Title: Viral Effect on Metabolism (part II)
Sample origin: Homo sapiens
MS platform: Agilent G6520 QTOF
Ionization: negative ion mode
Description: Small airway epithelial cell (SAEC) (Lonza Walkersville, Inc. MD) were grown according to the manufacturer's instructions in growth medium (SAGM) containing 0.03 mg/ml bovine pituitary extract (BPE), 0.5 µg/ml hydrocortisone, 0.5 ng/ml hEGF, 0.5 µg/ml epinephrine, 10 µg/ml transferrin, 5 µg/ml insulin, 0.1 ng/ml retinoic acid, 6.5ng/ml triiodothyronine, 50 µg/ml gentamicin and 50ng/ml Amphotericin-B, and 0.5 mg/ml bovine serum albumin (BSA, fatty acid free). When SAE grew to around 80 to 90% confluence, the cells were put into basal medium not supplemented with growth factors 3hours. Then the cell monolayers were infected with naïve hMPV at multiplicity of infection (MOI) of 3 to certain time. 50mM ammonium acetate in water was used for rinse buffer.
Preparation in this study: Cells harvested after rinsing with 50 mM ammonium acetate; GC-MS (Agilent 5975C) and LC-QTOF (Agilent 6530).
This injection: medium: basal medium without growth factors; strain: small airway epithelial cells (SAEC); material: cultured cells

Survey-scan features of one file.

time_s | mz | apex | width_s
1956 | 258.923 | 1.4e3 | 79
1957 | 341.030 | 2.2e3 | 94
1957 | 261.126 | 1.6e3 | 45
1958 | 337.235 | 2.1e3 | 119
1959 | 315.252 | 1.2e3 | 70
1959 | 285.258 | 1.2e3 | 9
1960 | 157.032 | 1.5e3 | 77
1961 | 339.195 | 1.3e3 | 17
1962 | 263.102 | 2.4e3 | 76
1962 | 462.279 | 1.6e3 | 36
1963 | 194.986 | 1.4e3 | 56
1963 | 210.918 | 1.3e3 | 11
1964 | 366.109 | 1.5e3 | 11
1964 | 594.959 | 1.4e3 | 10
1964 | 250.035 | 1.2e3 | 43
1965 | 289.116 | 1.5e3 | 8
1965 | 377.193 | 1.4e3 | 11
1965 | 590.348 | 1.2e3 | 28
1965 | 213.187 | 1.2e3 | 90
1966 | 390.252 | 1.5e3 | 24
1966 | 185.154 | 1.4e3 | 49
1967 | 277.058 | 1.7e3 | 8
1967 | 455.122 | 1.2e3 | 34
1968 | 195.039 | 1.7e3 | 6
1968 | 391.239 | 1.6e3 | 43
1969 | 489.298 | 1.4e3 | 23
1970 | 459.308 | 1.8e3 | 64
1970 | 391.085 | 1.2e3 | 16
1973 | 390.241 | 1.4e3 | 8
1974 | 377.189 | 1.7e3 | 44
1974 | 475.295 | 1.4e3 | 9
1974 | 609.361 | 1.2e3 | 30
1974 | 457.106 | 1.2e3 | 44
1975 | 383.121 | 2.2e3 | 156
1975 | 277.055 | 1.5e3 | 12
1975 | 195.044 | 1.4e3 | 24
1978 | 435.270 | 1.2e3 | 11
1979 | 462.277 | 1.3e3 | 33
1980 | 352.091 | 2.0e3 | 43
1980 | 183.009 | 1.4e3 | 87
1981 | 339.195 | 1.5e3 | 7
1981 | 156.952 | 1.4e3 | 21
1983 | 295.182 | 1.4e3 | 12
1983 | 207.013 | 1.3e3 | 6
1984 | 369.102 | 2.0e3 | 57
1985 | 304.169 | 1.5e3 | 25
1985 | 423.098 | 1.4e3 | 46
1986 | 474.277 | 1.4e3 | 120
1987 | 441.114 | 1.2e3 | 42
1988 | 345.003 | 1.8e3 | 14
1988 | 295.179 | 1.3e3 | 6
1988 | 210.921 | 1.2e3 | 28
1989 | 443.090 | 1.6e3 | 49
1989 | 404.236 | 1.2e3 | 11
1989 | 257.239 | 1.2e3 | 89
1989 | 455.122 | 1.2e3 | 24
1990 | 277.054 | 1.6e3 | 5
1990 | 372.112 | 1.5e3 | 63
1990 | 463.280 | 1.3e3 | 29
1991 | 210.924 | 1.2e3 | 8
1992 | 285.260 | 1.6e3 | 23
1992 | 388.134 | 1.5e3 | 137
1992 | 489.297 | 1.2e3 | 19
1993 | 434.290 | 1.6e3 | 15
1993 | 277.060 | 1.5e3 | 9
1993 | 480.970 | 1.2e3 | 6
1994 | 267.231 | 1.2e3 | 61
1996 | 377.194 | 1.3e3 | 4
1996 | 446.272 | 1.3e3 | 23
1996 | 430.251 | 1.2e3 | 35
1997 | 435.271 | 1.3e3 | 14
1998 | 297.153 | 1.6e3 | 101
1998 | 261.130 | 1.5e3 | 8
1998 | 178.047 | 1.4e3 | 122
1999 | 295.178 | 1.3e3 | 18
2000 | 309.083 | 1.3e3 | 28
2000 | 372.109 | 1.3e3 | 11
2000 | 119.138 | 1.2e3 | 10
2001 | 564.340 | 1.4e3 | 99
2001 | 430.979 | 1.3e3 | 12
2002 | 315.252 | 1.5e3 | 81
2002 | 258.922 | 1.5e3 | 21
2003 | 339.197 | 1.5e3 | 34
2005 | 178.984 | 1.4e3 | 11
2005 | 316.063 | 1.2e3 | 22
2006 | 277.056 | 1.6e3 | 14
2006 | 178.987 | 1.2e3 | 13
2007 | 195.041 | 1.5e3 | 21
2008 | 248.051 | 2.0e3 | 8
2008 | 443.092 | 1.4e3 | 8
2009 | 207.014 | 1.3e3 | 9
2011 | 367.061 | 1.4e3 | 9
2013 | 449.283 | 1.6e3 | 45
2013 | 391.085 | 1.2e3 | 57
2017 | 194.984 | 1.2e3 | 11
2018 | 352.090 | 1.8e3 | 12
2018 | 608.380 | 1.6e3 | 145
2019 | 255.026 | 2.2e3 | 103
2019 | 156.950 | 1.3e3 | 16
2019 | 480.970 | 1.2e3 | 19
2020 | 289.108 | 1.5e3 | 6
2020 | 460.290 | 1.2e3 | 10
2021 | 391.236 | 1.3e3 | 6
2021 | 285.262 | 1.3e3 | 35
2022 | 277.054 | 1.4e3 | 17
2022 | 326.025 | 1.3e3 | 36
2022 | 185.154 | 1.2e3 | 54
2023 | 443.088 | 1.6e3 | 26
2023 | 183.008 | 1.4e3 | 65
2023 | 339.194 | 1.3e3 | 14
2023 | 213.186 | 1.2e3 | 59
2025 | 345.004 | 1.7e3 | 11
2025 | 352.087 | 1.5e3 | 9
2025 | 195.041 | 1.4e3 | 6
2025 | 258.923 | 1.3e3 | 23
2026 | 234.050 | 1.6e3 | 78
2026 | 463.281 | 1.3e3 | 20
2028 | 377.187 | 1.4e3 | 7
2028 | 564.339 | 1.2e3 | 14
2028 | 289.110 | 1.2e3 | 7
2029 | 263.103 | 2.3e3 | 35
2030 | 210.921 | 1.2e3 | 12
2031 | 434.285 | 1.7e3 | 56
2031 | 390.248 | 1.4e3 | 29
2033 | 119.138 | 1.2e3 | 13
2034 | 372.111 | 1.5e3 | 71
2035 | 419.244 | 1.2e3 | 21
2035 | 242.220 | 1.2e3 | 52
2036 | 315.250 | 1.3e3 | 21
2036 | 441.111 | 1.3e3 | 37
2036 | 297.032 | 1.3e3 | 6
2036 | 292.892 | 1.2e3 | 54
2037 | 255.029 | 1.8e3 | 7
2038 | 383.118 | 1.7e3 | 10
2038 | 463.286 | 1.4e3 | 12
2038 | 462.284 | 1.2e3 | 6
2038 | 265.027 | 1.2e3 | 9
2039 | 430.975 | 1.5e3 | 87
2039 | 194.942 | 1.3e3 | 9
2039 | 207.014 | 1.3e3 | 13
2039 | 474.272 | 1.3e3 | 17
2040 | 248.053 | 2.4e3 | 133
2040 | 365.246 | 1.4e3 | 9
2041 | 277.057 | 1.7e3 | 39
2041 | 435.274 | 1.3e3 | 9
2044 | 287.098 | 2.0e3 | 8
2045 | 210.921 | 1.4e3 | 35
2046 | 156.953 | 1.6e3 | 16
2046 | 391.235 | 1.5e3 | 59
2046 | 449.280 | 1.3e3 | 14
2046 | 265.032 | 1.2e3 | 31
2047 | 352.089 | 1.7e3 | 36
2047 | 276.050 | 1.6e3 | 40
2047 | 391.233 | 1.4e3 | 8
2050 | 345.001 | 1.8e3 | 30
2050 | 347.087 | 1.3e3 | 75
2050 | 457.103 | 1.2e3 | 23
2051 | 289.116 | 1.5e3 | 8
2053 | 475.298 | 1.8e3 | 147
2053 | 390.249 | 1.4e3 | 30
2053 | 339.199 | 1.4e3 | 39
2053 | 489.299 | 1.4e3 | 35
2053 | 591.339 | 1.3e3 | 55
2055 | 289.110 | 1.5e3 | 13
2055 | 276.051 | 1.4e3 | 7
2055 | 434.275 | 1.3e3 | 9
2057 | 449.280 | 1.3e3 | 6
2057 | 117.002 | 1.2e3 | 13
2058 | 473.287 | 1.5e3 | 34
2058 | 250.035 | 1.2e3 | 28
2059 | 295.180 | 1.3e3 | 24
2060 | 443.087 | 1.6e3 | 43
2061 | 352.093 | 1.4e3 | 8
2062 | 156.947 | 1.2e3 | 8
2063 | 361.190 | 1.8e3 | 92
2063 | 439.108 | 1.3e3 | 25
2063 | 265.294 | 1.2e3 | 10
2064 | 263.100 | 2.2e3 | 14
2065 | 178.986 | 1.4e3 | 49
2066 | 255.024 | 2.1e3 | 19
2066 | 449.284 | 1.4e3 | 24
2066 | 474.275 | 1.2e3 | 15
2066 | 352.856 | 1.2e3 | 123
2067 | 156.951 | 1.5e3 | 14
2069 | 475.298 | 1.4e3 | 39
2069 | 289.123 | 1.3e3 | 13
2070 | 307.016 | 2.0e3 | 8
2071 | 233.002 | 1.8e3 | 9
2071 | 285.262 | 1.4e3 | 24
2072 | 463.286 | 1.3e3 | 32
2073 | 444.974 | 1.5e3 | 37
2074 | 297.151 | 1.4e3 | 6
2078 | 347.085 | 1.3e3 | 13
2078 | 250.040 | 1.2e3 | 7
2080 | 277.056 | 1.4e3 | 13
2080 | 367.072 | 1.3e3 | 21
2081 | 210.922 | 1.2e3 | 11
2082 | 289.108 | 1.4e3 | 17
2083 | 377.190 | 1.5e3 | 95
2083 | 388.140 | 1.3e3 | 8
2083 | 339.199 | 1.2e3 | 18
2084 | 390.249 | 1.5e3 | 15
2086 | 254.074 | 1.2e3 | 11
2087 | 352.089 | 1.5e3 | 16
2087 | 339.194 | 1.3e3 | 16
2088 | 156.951 | 1.5e3 | 9
2089 | 269.248 | 2.2e3 | 17
2089 | 258.922 | 1.4e3 | 43
2091 | 344.997 | 1.5e3 | 15
2093 | 365.249 | 1.5e3 | 15
2093 | 254.020 | 1.5e3 | 7
2093 | 434.288 | 1.5e3 | 9
2094 | 459.306 | 1.7e3 | 65
2094 | 489.293 | 1.4e3 | 19
